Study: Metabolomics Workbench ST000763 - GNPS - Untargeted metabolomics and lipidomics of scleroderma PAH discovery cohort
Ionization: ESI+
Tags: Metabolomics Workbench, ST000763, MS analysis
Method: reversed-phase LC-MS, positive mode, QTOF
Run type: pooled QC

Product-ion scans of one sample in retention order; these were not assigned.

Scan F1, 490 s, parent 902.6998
902.6964 / 100.0; 844.6724 / 0.8; 815.6982 / 16.5; 184.0730 / 10.8

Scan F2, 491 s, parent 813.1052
813.1099 / 5.7; 809.5845 / 14.2; 808.5889 / 8.5; 788.6650 / 29.3; 788.6003 / 12.6; 787.6578 / 11.2; 632.6399 / 12.5; 627.5311 / 22.4; 264.2786 / 10.5; 184.0739 / 100.0

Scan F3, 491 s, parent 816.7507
814.0929 / 8.9; 798.6926 / 19.5; 185.0759 / 40.0; 184.0730 / 100.0; 125.0003 / 5.7

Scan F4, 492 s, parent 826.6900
816.7048 / 6.5; 815.6999 / 100.0; 778.6046 / 26.7; 654.6145 / 11.1; 184.0725 / 30.0

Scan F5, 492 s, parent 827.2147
816.7025 / 96.9; 815.6978 / 100.0; 779.6099 / 21.4; 778.6075 / 26.0; 655.6214 / 7.6; 654.6140 / 10.2; 184.0725 / 37.1

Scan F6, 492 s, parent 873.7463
873.7488 / 20.5; 815.6993 / 100.0; 184.0729 / 14.2

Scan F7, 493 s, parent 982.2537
982.2573 / 100.0; 519.1383 / 2.9; 503.1056 / 1.8; 445.1185 / 12.6; 429.0892 / 8.4; 371.1019 / 19.1; 355.0695 / 14.7; 341.0174 / 4.7; 281.0511 / 3.8; 266.9979 / 1.6

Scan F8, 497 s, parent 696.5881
696.5832 / 100.0; 679.4276 / 13.5; 661.5593 / 8.7; 623.3710 / 6.0; 581.5452 / 32.3; 567.3079 / 3.9; 511.2437 / 6.6; 399.3222 / 5.0; 369.3525 / 60.5; 293.2122 / 4.4

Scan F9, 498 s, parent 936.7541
878.6990 / 100.0; 851.6976 / 14.9; 184.0733 / 6.3

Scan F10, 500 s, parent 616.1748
616.1753 / 100.0; 598.5941 / 1.2; 581.5381 / 2.7; 580.5314 / 1.3; 557.1620 / 10.3; 343.3097 / 0.6; 342.3056 / 0.7; 314.2794 / 1.0; 280.2635 / 0.6; 262.2535 / 3.0

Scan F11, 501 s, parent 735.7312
735.7311 / 100.0; 718.7177 / 1.8; 648.6295 / 7.2; 636.6236 / 6.2; 630.6146 / 10.1; 618.6097 / 4.5; 600.5826 / 1.8; 370.3476 / 1.4; 102.1305 / 1.3; 88.1136 / 18.3

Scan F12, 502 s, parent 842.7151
842.7073 / 100.0; 834.6746 / 1.8; 825.6481 / 1.3; 824.6932 / 11.4; 784.5743 / 1.4; 662.6328 / 2.4; 644.6331 / 2.4; 264.2713 / 1.0; 185.0771 / 1.2; 184.0726 / 11.4

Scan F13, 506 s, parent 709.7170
709.7167 / 100.0; 622.6126 / 9.2; 604.5989 / 21.8; 264.2686 / 3.7; 88.1131 / 36.4

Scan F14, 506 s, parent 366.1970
349.2874 / 6.6; 283.1761 / 5.2; 283.1371 / 4.4; 279.0926 / 100.0; 223.1041 / 11.5; 201.0466 / 13.6; 181.0583 / 4.7; 88.1131 / 45.3

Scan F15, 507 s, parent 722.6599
687.5692 / 12.2; 623.6180 / 7.1; 605.6068 / 19.3; 369.3520 / 100.0; 319.2273 / 11.3; 301.2176 / 4.9

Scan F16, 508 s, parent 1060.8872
1060.8833 / 38.0; 670.6053 / 100.0; 413.2656 / 5.4

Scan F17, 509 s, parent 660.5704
660.5641 / 100.0; 642.6136 / 1.5; 604.3965 / 2.2; 454.2952 / 1.4; 445.3845 / 1.6; 445.3666 / 3.9; 430.3731 / 1.5; 429.3748 / 15.4; 369.3535 / 2.0; 88.1138 / 2.1

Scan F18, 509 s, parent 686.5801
669.5999 / 42.2; 669.5744 / 8.7; 669.4873 / 5.5; 668.6337 / 7.3; 651.5919 / 75.2; 598.4805 / 4.3; 523.4811 / 5.7; 385.3295 / 100.0; 369.3376 / 7.2; 325.3269 / 5.1

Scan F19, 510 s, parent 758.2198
758.2179 / 100.0; 503.1065 / 33.6; 429.0880 / 22.6; 415.0367 / 13.4; 355.0698 / 13.9; 341.0180 / 17.7; 281.0509 / 34.7; 221.0839 / 8.9; 207.0323 / 3.8; 147.0654 / 4.7

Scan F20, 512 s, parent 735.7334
735.7313 / 100.0; 648.6262 / 10.1; 636.6255 / 2.1; 630.6165 / 20.3; 618.6166 / 5.2; 612.6085 / 1.9; 278.2827 / 1.3; 262.2538 / 3.0; 88.1131 / 30.9

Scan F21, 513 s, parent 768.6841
768.6821 / 100.0; 627.5265 / 10.2; 579.5315 / 5.5; 495.4056 / 4.4; 389.3033 / 7.6; 361.2758 / 8.5; 310.3116 / 7.1; 282.2823 / 5.1; 184.0717 / 12.4; 88.1126 / 20.7

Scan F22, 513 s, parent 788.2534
788.2474 / 100.0; 786.1232 / 8.5; 647.6305 / 19.0; 603.5327 / 4.9; 186.0684 / 4.8; 185.0767 / 6.7; 184.0737 / 72.4; 88.1119 / 6.5

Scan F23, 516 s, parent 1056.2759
1056.2727 / 100.0; 519.1335 / 2.0; 503.1062 / 1.7; 445.1175 / 9.6; 429.0872 / 6.5; 371.1011 / 15.5; 355.0685 / 10.7; 341.0156 / 3.0; 297.0788 / 1.0; 281.0498 / 2.6

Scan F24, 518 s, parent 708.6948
708.6979 / 100.0; 691.4854 / 7.9; 691.4514 / 4.8; 663.6552 / 6.1; 663.4476 / 12.3; 645.6429 / 15.2; 607.3943 / 6.7; 386.3534 / 5.3; 88.1134 / 9.5; 59.0630 / 7.0

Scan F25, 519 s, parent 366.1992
366.2016 / 37.2; 349.3225 / 5.8; 348.2971 / 4.5; 331.2552 / 6.3; 279.0934 / 100.0; 265.1337 / 7.6; 223.1091 / 6.3; 201.0469 / 12.4; 88.1134 / 52.6

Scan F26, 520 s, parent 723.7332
723.7295 / 100.0; 706.5883 / 2.3; 688.5692 / 3.4; 636.6269 / 8.9; 624.6265 / 3.4; 618.6131 / 24.0; 370.3541 / 28.7; 369.3503 / 22.8; 264.2697 / 2.6; 88.1132 / 36.1

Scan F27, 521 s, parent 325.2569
325.2575 / 50.7; 283.1625 / 8.3; 242.1864 / 11.1; 238.1684 / 12.1; 223.1046 / 7.1; 208.1707 / 14.5; 196.1487 / 10.9; 196.1077 / 8.3; 88.1138 / 100.0; 84.0833 / 10.9

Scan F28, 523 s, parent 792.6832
792.6818 / 100.0; 733.5161 / 0.7; 607.5599 / 0.8; 607.5454 / 0.7; 493.3831 / 0.8; 308.2956 / 1.3; 184.0713 / 1.6; 88.1126 / 16.4

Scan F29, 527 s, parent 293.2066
293.2096 / 100.0; 251.1563 / 7.3; 237.1115 / 5.7; 210.1761 / 7.2; 210.1585 / 10.7; 210.1222 / 5.8; 192.1115 / 7.6; 172.9861 / 15.1; 102.1284 / 54.5; 88.1131 / 16.4

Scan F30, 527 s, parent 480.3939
480.3942 / 100.0; 445.3443 / 3.7; 393.2413 / 5.7; 90.1197 / 3.8; 89.1157 / 27.5; 88.1128 / 78.1

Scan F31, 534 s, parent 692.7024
692.6984 / 100.0; 675.6516 / 5.3; 675.6046 / 5.6; 674.6352 / 14.6; 657.5734 / 21.3; 577.5116 / 10.4; 393.3334 / 12.3; 369.3499 / 5.2; 339.2862 / 10.5; 59.0627 / 9.5

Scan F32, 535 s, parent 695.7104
660.5983 / 4.7; 650.6469 / 23.7; 632.6309 / 56.3; 614.6255 / 4.5; 580.5367 / 100.0; 264.2682 / 12.2; 88.1125 / 6.6

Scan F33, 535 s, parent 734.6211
734.6273 / 100.0; 717.6012 / 5.0; 601.5178 / 6.3; 545.4575 / 4.3; 517.4240 / 12.4; 489.3922 / 7.5; 463.3768 / 4.0; 439.3774 / 8.9; 437.3618 / 13.0; 435.3485 / 6.7

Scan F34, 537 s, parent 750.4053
750.4036 / 19.2; 709.3795 / 100.0

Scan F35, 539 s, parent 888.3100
888.2971 / 17.1; 853.7239 / 100.0; 599.5101 / 5.5; 597.4875 / 10.9; 575.5017 / 8.7; 573.4866 / 7.3

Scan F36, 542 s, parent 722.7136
722.7124 / 100.0; 686.6403 / 2.1; 646.6445 / 3.2; 575.4987 / 4.3; 561.4839 / 2.7; 463.3790 / 2.7; 449.3594 / 3.0; 425.3593 / 5.0; 423.3470 / 2.0; 59.0632 / 8.7

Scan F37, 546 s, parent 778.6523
778.6559 / 100.0; 761.6331 / 7.8; 760.6424 / 3.2; 743.6219 / 79.7; 725.6108 / 8.0; 713.5755 / 3.5; 473.3292 / 24.0; 461.2946 / 5.5; 221.0475 / 14.6

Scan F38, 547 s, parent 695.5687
695.5664 / 70.0; 580.5364 / 100.0; 369.3514 / 12.1

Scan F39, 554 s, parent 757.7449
757.7388 / 100.0; 697.5860 / 9.9; 338.2451 / 2.5; 337.2405 / 3.6; 100.1127 / 31.7; 83.0868 / 1.8

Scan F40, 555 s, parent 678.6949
660.6633 / 100.0; 643.6371 / 47.9; 642.6499 / 11.5; 292.2997 / 7.0; 282.2785 / 4.2; 264.2685 / 27.8

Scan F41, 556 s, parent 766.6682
766.6714 / 100.0; 749.6350 / 3.6; 707.5041 / 2.8; 681.6262 / 11.5; 681.5977 / 2.0; 679.6921 / 2.4; 577.5188 / 1.9; 184.0733 / 3.2; 102.1296 / 3.1; 88.1131 / 12.9

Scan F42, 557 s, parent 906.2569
906.2555 / 100.0; 889.2338 / 3.1; 503.1082 / 3.8; 429.0883 / 32.9; 415.0372 / 2.4; 355.0704 / 23.1; 341.0179 / 9.0; 295.1035 / 3.0; 281.0513 / 8.1; 221.0844 / 6.9

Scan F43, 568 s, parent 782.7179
782.7145 / 100.0; 747.6273 / 9.0; 723.4907 / 18.4; 599.4971 / 7.2; 599.4716 / 4.7; 579.5411 / 10.6; 551.5027 / 15.6; 184.0730 / 93.3; 88.1132 / 16.9

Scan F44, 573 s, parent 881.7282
881.7281 / 100.0; 878.8979 / 1.4; 864.7165 / 1.4; 864.6819 / 1.2; 863.7853 / 1.8; 863.7492 / 1.2; 846.6354 / 1.7; 796.6473 / 22.4; 184.0726 / 1.8; 59.0626 / 2.5

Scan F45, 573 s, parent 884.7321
884.7362 / 100.0; 867.7059 / 12.4; 849.6870 / 1.7; 625.5135 / 1.7; 601.5151 / 2.8; 599.5032 / 3.3; 577.5158 / 7.9; 575.5008 / 26.8; 573.4841 / 18.9; 549.4847 / 1.9

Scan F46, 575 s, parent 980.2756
980.2724 / 100.0; 963.7246 / 2.9; 963.2491 / 3.8; 503.1067 / 16.7; 429.0881 / 19.7; 415.0366 / 3.4; 355.0698 / 12.8; 341.0176 / 5.6; 281.0508 / 12.1; 221.0842 / 5.6

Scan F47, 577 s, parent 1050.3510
1050.3446 / 100.0; 822.6592 / 3.7; 821.6758 / 1.9; 795.6525 / 1.8; 184.0741 / 3.5; 125.0020 / 1.5; 88.1131 / 23.0

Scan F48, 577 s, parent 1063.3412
1063.3306 / 100.0; 1027.6493 / 8.4; 1003.6592 / 10.4; 1003.3107 / 6.2; 1003.2437 / 6.2; 985.7051 / 8.3; 921.6660 / 6.0; 899.6833 / 5.9; 821.6636 / 7.5; 100.1140 / 18.0

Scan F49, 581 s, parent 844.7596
827.7001 / 100.0; 601.5088 / 44.4; 599.4928 / 37.2; 573.4746 / 48.1; 572.4757 / 33.6; 549.4777 / 53.3; 548.4754 / 48.7; 547.4630 / 93.9; 546.4594 / 80.1; 545.4504 / 37.8

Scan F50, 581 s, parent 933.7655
933.7702 / 100.0; 916.6960 / 0.7; 897.6950 / 1.6; 889.6604 / 0.6; 873.6700 / 0.6; 848.6830 / 13.5; 59.0625 / 4.2

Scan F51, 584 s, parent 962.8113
962.8024 / 100.0; 945.7516 / 5.1; 927.7783 / 1.0; 653.5468 / 1.9; 651.5333 / 10.5; 649.5132 / 1.4; 625.5117 / 1.6; 601.5191 / 1.1; 573.4842 / 4.2; 88.1125 / 6.5

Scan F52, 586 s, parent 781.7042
781.6964 / 100.0; 764.6498 / 1.7; 746.6218 / 12.7; 745.6089 / 1.4; 598.4885 / 1.8; 580.5264 / 5.5; 508.4318 / 2.5; 476.3291 / 2.3; 223.0451 / 2.0; 59.0624 / 3.5

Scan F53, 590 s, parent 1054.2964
1054.2928 / 100.0; 1037.2701 / 4.1; 577.1263 / 2.9; 503.1078 / 9.7; 429.0892 / 10.3; 415.0369 / 2.1; 355.0701 / 17.1; 341.0182 / 3.1; 281.0516 / 8.0; 221.0844 / 5.0

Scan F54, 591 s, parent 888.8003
888.7912 / 100.0; 871.7300 / 6.0; 603.5332 / 14.5; 601.5178 / 28.8; 589.4821 / 2.4; 577.5180 / 8.5; 575.5009 / 15.6; 573.4865 / 2.2; 88.1131 / 37.8

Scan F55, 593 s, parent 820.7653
803.7016 / 48.3; 603.5243 / 54.7; 575.4951 / 71.7; 574.4902 / 46.6; 549.4787 / 50.8; 547.4631 / 75.9; 546.4600 / 60.7; 523.4632 / 100.0; 522.4598 / 94.0; 521.4505 / 74.7

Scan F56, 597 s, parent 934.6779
934.6732 / 100.0; 916.8443 / 4.8; 876.7160 / 32.0; 849.6880 / 61.7; 612.5020 / 2.5; 589.5066 / 4.1; 588.5039 / 5.2

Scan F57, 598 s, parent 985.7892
927.7314 / 36.8; 925.7071 / 86.1; 903.7375 / 5.5; 900.7104 / 100.0; 89.1154 / 5.8; 88.1122 / 61.9

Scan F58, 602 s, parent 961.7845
961.7971 / 100.0; 944.8235 / 0.8; 926.8170 / 0.9; 903.7294 / 2.9; 902.6920 / 0.9; 901.7026 / 11.6; 879.6685 / 0.8; 876.7147 / 12.9; 810.7420 / 1.1; 59.0635 / 4.1

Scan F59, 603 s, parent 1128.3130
1128.3154 / 100.0; 1111.2870 / 4.4; 577.1275 / 1.4; 503.1070 / 4.5; 429.0894 / 13.3; 355.0704 / 11.5; 341.0185 / 2.3; 295.1032 / 2.0; 281.0512 / 4.5; 221.0847 / 3.4

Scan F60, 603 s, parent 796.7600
579.5248 / 64.5; 578.5213 / 40.8; 551.4936 / 56.8; 550.4906 / 41.5; 525.4779 / 28.6; 523.4635 / 100.0; 522.4595 / 85.2; 521.4545 / 27.1; 497.4465 / 62.1; 496.4432 / 64.4

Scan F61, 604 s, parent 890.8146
890.8080 / 100.0; 887.9599 / 1.7; 873.7483 / 2.7; 603.5328 / 14.7; 577.5181 / 15.1; 575.5011 / 7.9; 88.1133 / 38.6

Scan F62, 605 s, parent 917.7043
917.6974 / 100.0; 900.7720 / 1.5; 604.5369 / 3.9; 603.5309 / 2.0; 602.5226 / 5.3; 601.5174 / 2.7; 89.1165 / 3.5; 88.1129 / 34.9

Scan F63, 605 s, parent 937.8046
937.7968 / 100.0; 920.8401 / 0.6; 920.7531 / 0.5; 877.6844 / 0.7; 852.7090 / 10.4; 576.5077 / 0.7; 575.5029 / 0.7; 59.0631 / 4.2

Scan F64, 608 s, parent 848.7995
831.7342 / 38.5; 603.5256 / 51.5; 577.5092 / 76.0; 576.5062 / 67.4; 575.4949 / 100.0; 574.4910 / 79.0; 551.4935 / 95.2; 550.4906 / 91.8; 549.4821 / 73.6; 548.4756 / 43.0

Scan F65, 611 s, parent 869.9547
782.5767 / 100.0; 601.5126 / 12.5; 595.4718 / 18.7; 589.6021 / 43.4; 588.5903 / 55.7; 535.4681 / 11.8; 523.4667 / 17.5; 509.4677 / 28.8; 265.2776 / 33.2; 184.0682 / 17.3

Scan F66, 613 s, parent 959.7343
959.7266 / 51.4; 877.7233 / 100.0; 102.1288 / 10.3

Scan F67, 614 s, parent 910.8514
893.7592 / 41.7; 892.8470 / 53.5; 637.5184 / 13.5; 625.5162 / 14.8; 623.5027 / 23.3; 613.5187 / 21.1; 611.5024 / 24.2; 591.5343 / 14.5; 589.5195 / 100.0; 577.5172 / 19.4

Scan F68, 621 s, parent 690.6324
371.3579 / 70.2; 370.3550 / 100.0; 369.3495 / 46.5

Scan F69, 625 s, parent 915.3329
915.3314 / 100.0; 613.8889 / 10.1; 612.8845 / 25.5; 611.8781 / 40.5; 610.8716 / 38.6; 609.8643 / 4.2

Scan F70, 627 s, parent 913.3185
913.3197 / 100.0; 894.8643 / 28.7; 625.5198 / 9.7; 613.5147 / 9.2; 611.8790 / 12.8; 610.8738 / 18.6; 609.8649 / 22.3; 608.8594 / 18.9; 592.5369 / 19.3; 591.5327 / 46.3

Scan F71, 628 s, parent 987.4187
987.4177 / 100.0; 927.7571 / 4.8; 905.7576 / 58.7; 829.7075 / 3.8; 116.1453 / 3.8; 103.1301 / 2.7; 102.1296 / 4.7; 88.1125 / 8.9

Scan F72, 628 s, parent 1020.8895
1020.8907 / 100.0; 1003.9079 / 0.6; 1003.7151 / 0.8; 960.7333 / 0.6; 935.8084 / 0.6; 664.4816 / 0.6; 663.5054 / 0.8; 654.5269 / 1.0; 653.5027 / 0.7; 88.1126 / 11.3

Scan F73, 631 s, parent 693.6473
372.3622 / 44.5; 371.3586 / 100.0; 370.3549 / 69.9; 369.3515 / 27.7

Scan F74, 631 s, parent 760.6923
760.6868 / 100.0; 758.1594 / 5.2; 758.1245 / 4.1; 185.0763 / 5.9; 184.0728 / 99.9; 116.1403 / 6.6; 88.1129 / 61.7; 88.0778 / 9.5

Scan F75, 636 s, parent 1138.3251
1138.3219 / 100.0; 446.1148 / 5.0; 445.1237 / 7.8; 430.0876 / 5.1; 429.0941 / 11.7; 372.1042 / 5.8; 371.0995 / 15.7; 356.0671 / 5.8; 355.0707 / 15.6; 281.0503 / 5.3

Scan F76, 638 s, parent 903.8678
886.7930 / 22.4; 630.5534 / 12.3; 629.5490 / 4.9; 606.5522 / 60.7; 605.5494 / 32.7; 604.5360 / 100.0; 603.5336 / 62.5; 602.5216 / 67.5; 601.5182 / 38.3; 578.5214 / 7.9

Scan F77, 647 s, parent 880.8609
607.5607 / 100.0; 606.5538 / 53.0; 605.5504 / 15.5; 581.5398 / 53.7; 580.5370 / 52.3; 579.5274 / 73.0; 578.5220 / 53.7; 577.5176 / 16.9; 551.5031 / 38.4

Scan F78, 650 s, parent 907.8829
634.5841 / 85.4; 633.5792 / 30.7; 609.5718 / 8.7; 608.5672 / 99.9; 607.5612 / 68.6; 606.5460 / 44.6; 605.5413 / 38.2; 604.5377 / 16.3; 578.5222 / 100.0; 577.5176 / 58.7

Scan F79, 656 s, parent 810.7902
793.7604 / 5.6; 750.5760 / 100.0; 749.5706 / 7.1; 551.5032 / 5.6; 537.5237 / 33.9; 381.2310 / 6.4; 370.3542 / 17.7; 369.3537 / 16.3; 321.2100 / 5.9; 184.0734 / 31.5

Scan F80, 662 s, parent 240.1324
240.1343 / 100.0; 198.0884 / 14.2; 180.9780 / 19.2; 149.0249 / 7.2; 127.0853 / 72.5; 115.0150 / 5.1; 85.0417 / 31.4; 84.0833 / 6.5

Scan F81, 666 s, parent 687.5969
687.6015 / 100.0; 685.3685 / 1.0; 669.6946 / 1.3; 652.4307 / 1.0; 646.6342 / 3.3; 646.5948 / 2.2; 369.3450 / 1.3; 319.2427 / 1.1; 305.2438 / 0.9; 147.1153 / 1.0

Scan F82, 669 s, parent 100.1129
100.1143 / 100.0; 83.0874 / 79.3; 58.0692 / 6.2; 55.0573 / 87.2

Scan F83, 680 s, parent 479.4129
89.1163 / 23.5; 88.1131 / 100.0

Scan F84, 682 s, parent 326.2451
309.2260 / 14.9; 266.1505 / 6.3; 265.9868 / 6.1; 243.1883 / 4.5; 239.1508 / 12.0; 197.1319 / 4.9; 102.1268 / 7.5; 89.1171 / 9.6; 88.1129 / 100.0; 84.0823 / 5.7

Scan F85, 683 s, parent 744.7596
744.7584 / 100.0; 727.7276 / 55.1; 629.6259 / 3.8; 603.5286 / 4.2; 517.4961 / 3.4; 464.5172 / 4.7; 447.4917 / 31.2; 419.3859 / 3.1; 279.2298 / 2.8; 184.0753 / 4.9

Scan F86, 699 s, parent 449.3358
449.3389 / 100.0; 102.1272 / 3.5; 59.0625 / 62.2

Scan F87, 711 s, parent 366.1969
366.1991 / 36.5; 279.0929 / 100.0; 201.0456 / 8.4; 88.1124 / 78.3

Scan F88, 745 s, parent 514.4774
514.4837 / 100.0; 497.3564 / 7.1; 431.2151 / 3.5; 413.2676 / 37.4; 402.0893 / 3.9; 116.1440 / 6.1; 88.1134 / 73.2

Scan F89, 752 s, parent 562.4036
562.4001 / 100.0; 504.1987 / 1.7; 482.4176 / 0.9; 475.2854 / 2.1; 465.3758 / 1.8; 359.1696 / 1.1; 102.1287 / 1.7; 88.1136 / 19.3

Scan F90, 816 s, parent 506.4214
506.4180 / 37.0; 116.1435 / 100.0; 88.1130 / 17.0

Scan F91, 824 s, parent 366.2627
366.2646 / 23.4; 331.2542 / 5.0; 279.0936 / 100.0; 201.0461 / 12.0; 88.1131 / 66.5

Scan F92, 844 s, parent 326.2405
309.2296 / 13.1; 265.9572 / 6.2; 239.1518 / 11.0; 102.1280 / 4.6; 89.1160 / 5.4; 88.1130 / 100.0

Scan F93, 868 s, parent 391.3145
279.1593 / 8.2; 167.0338 / 13.4; 149.0233 / 100.0

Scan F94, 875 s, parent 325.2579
325.2608 / 62.5; 283.1707 / 7.5; 264.9874 / 7.6; 242.1867 / 12.2; 238.1561 / 18.5; 223.1063 / 11.7; 196.1451 / 4.5; 181.0602 / 4.4; 88.1133 / 100.0; 84.0824 / 4.8

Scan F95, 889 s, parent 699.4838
699.4930 / 100.0; 639.1612 / 6.2; 601.5166 / 24.4; 579.5330 / 17.0

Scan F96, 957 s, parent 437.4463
437.4459 / 74.7; 420.3225 / 6.6; 392.2877 / 40.1; 377.2431 / 12.8; 377.1971 / 13.8; 350.3427 / 15.2; 350.2153 / 9.4; 150.0263 / 12.9; 149.0230 / 29.6; 88.1133 / 100.0

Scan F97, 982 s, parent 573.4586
573.4659 / 100.0; 556.4183 / 2.3; 538.3461 / 1.1; 529.2515 / 0.9; 515.1925 / 0.9; 513.1801 / 3.7; 415.2640 / 2.5; 252.9847 / 1.1; 182.1676 / 1.2; 59.0628 / 18.9

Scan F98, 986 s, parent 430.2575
413.3625 / 4.2; 384.3327 / 7.0; 344.9793 / 5.3; 281.9453 / 4.0; 262.9826 / 5.8; 165.0902 / 7.1; 102.1284 / 77.9; 88.1135 / 100.0

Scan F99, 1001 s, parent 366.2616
366.2639 / 23.8; 279.0932 / 100.0; 201.0461 / 9.9; 88.1131 / 65.2

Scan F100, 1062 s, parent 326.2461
326.2455 / 83.4; 309.2265 / 13.4; 309.1637 / 4.9; 265.9862 / 4.2; 265.9566 / 7.4; 243.1861 / 4.2; 239.1489 / 11.5; 181.0133 / 5.1; 89.1160 / 6.5; 88.1133 / 100.0

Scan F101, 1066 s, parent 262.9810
262.9814 / 100.0; 203.1124 / 27.9; 203.0760 / 15.8; 180.9767 / 7.0; 143.0552 / 38.4; 143.0188 / 13.5; 104.9928 / 40.8; 101.9508 / 7.8; 101.0089 / 21.4; 82.9988 / 15.1

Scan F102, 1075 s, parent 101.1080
101.1093 / 100.0; 84.0895 / 16.3; 60.0476 / 2.3; 59.0633 / 38.1; 56.0613 / 13.7; 55.0570 / 8.8

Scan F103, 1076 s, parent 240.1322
240.1357 / 100.0; 223.1140 / 6.8; 198.1576 / 5.6; 198.1240 / 9.1; 198.0901 / 8.8; 153.1005 / 3.7; 127.0866 / 63.5; 88.1110 / 3.4; 85.0417 / 28.1; 84.0817 / 4.5

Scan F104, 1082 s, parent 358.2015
358.2021 / 11.1; 341.0937 / 100.0; 256.9644 / 36.7

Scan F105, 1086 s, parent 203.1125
203.1118 / 26.8; 186.1210 / 8.7; 173.1051 / 7.0; 168.1000 / 6.1; 143.0547 / 100.0; 143.0192 / 21.6; 125.0160 / 4.3; 102.1284 / 7.7; 101.0086 / 65.2; 82.9979 / 77.8

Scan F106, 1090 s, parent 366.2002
366.2052 / 47.9; 324.1894 / 5.0; 283.1725 / 4.6; 283.1400 / 6.8; 282.1801 / 9.8; 279.0928 / 100.0; 223.1075 / 13.7; 201.0458 / 10.1; 181.0644 / 5.9; 88.1137 / 40.6

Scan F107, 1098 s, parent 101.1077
101.1096 / 100.0; 84.0901 / 18.4; 83.0004 / 2.0; 60.0468 / 2.8; 59.0636 / 35.1; 56.0605 / 15.0; 55.0563 / 6.9; 54.0451 / 2.1

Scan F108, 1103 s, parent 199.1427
199.1429 / 100.0; 180.9785 / 10.0; 158.0125 / 41.0; 157.9744 / 46.2; 157.0978 / 33.4; 140.0018 / 13.2; 129.1017 / 7.5; 116.9494 / 10.4; 98.9754 / 66.0; 98.9623 / 11.9

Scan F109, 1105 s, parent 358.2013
358.2003 / 16.1; 341.0931 / 89.9; 297.9883 / 5.8; 256.9644 / 100.0; 98.9765 / 4.9

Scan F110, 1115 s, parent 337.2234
337.2215 / 100.0; 295.1422 / 8.9; 279.0946 / 25.1; 277.0086 / 16.2; 256.9562 / 11.0; 254.1460 / 23.0; 238.1557 / 11.3; 236.1378 / 15.6; 216.9494 / 69.8; 84.0813 / 15.8
